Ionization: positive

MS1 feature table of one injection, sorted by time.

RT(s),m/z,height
1126,224.061,5.1e0
1127,298.086,1.4e1
1127,155.005,1.0e1
1128,423.777,7.1e0
1129,144.965,2.1e1
1129,137.962,1.7e1
1129,124.956,1.1e1
1129,450.755,1.1e1
1129,149.951,1.0e1
1130,140.954,2.3e1
1130,221.084,1.3e1
1130,381.833,1.3e1
1130,547.660,1.2e1
1131,125.964,1.9e1
1131,135.945,1.4e1
1131,337.819,9.1e0
1133,383.836,1.9e1
1133,223.994,1.3e1
1134,302.855,1.5e1
1134,103.963,1.4e1
1135,142.963,1.9e1
1135,113.939,8.4e0
1135,128.030,7.1e0
1136,300.860,1.3e1
1137,291.822,1.5e1
1137,409.751,1.4e1
1137,299.071,8.1e0
1138,178.990,1.2e1
1138,495.729,7.7e0
1139,339.813,1.5e1
1139,282.054,6.1e0
1140,297.084,3.1e1
1140,185.987,2.0e1
1140,135.947,1.7e1
1140,431.737,1.1e1
1140,339.819,9.7e0
1140,299.850,7.9e0
1141,201.007,7.1e0
1142,343.813,1.3e1
1142,244.881,9.2e0
1142,153.121,5.1e0
1142,718.538,4.1e0
1143,144.958,1.6e1
1143,188.975,1.2e1
1143,110.975,1.1e1
1143,440.754,1.0e1
1143,666.599,7.1e0
1143,153.960,5.1e0
1144,147.954,3.0e1
1144,223.063,1.8e1
1144,161.968,1.3e1
1144,102.963,1.2e1
1144,342.798,1.0e1
1145,147.950,3.3e1
1145,135.941,1.3e1
1145,411.760,1.0e1
1145,102.967,9.3e0
1146,128.028,1.1e1
1146,359.832,9.1e0
1146,105.961,8.1e0
1147,306.885,1.0e1
1148,146.951,2.2e1
1148,183.965,7.1e0
1148,359.822,5.1e0
1149,308.890,8.1e0
1149,645.592,4.1e0
1150,114.959,4.3e1
1150,448.756,1.1e1
1150,148.944,4.1e0
1151,100.976,6.1e0
1152,294.865,9.1e0
1153,663.566,8.1e0
1154,103.960,1.5e1
1154,385.837,1.1e1
1154,406.748,1.1e1
1154,290.884,6.1e0
1155,297.080,3.9e1
1155,185.983,1.7e1
1155,382.835,1.6e1
1155,341.813,1.4e1
1156,149.947,1.4e1
1156,484.698,7.1e0
1157,221.087,1.5e1
1157,102.096,4.1e0
1158,161.972,2.0e1
1158,382.846,1.3e1
1158,305.848,8.3e0
1159,421.884,1.4e1
1159,102.968,8.1e0
1159,710.560,6.1e0
1160,147.951,2.5e1
1160,163.938,1.8e1
1161,195.917,1.3e1
1163,155.969,9.1e0
1163,601.630,4.1e0
1165,182.960,3.4e1
1165,407.750,1.4e1
1165,195.911,1.3e1
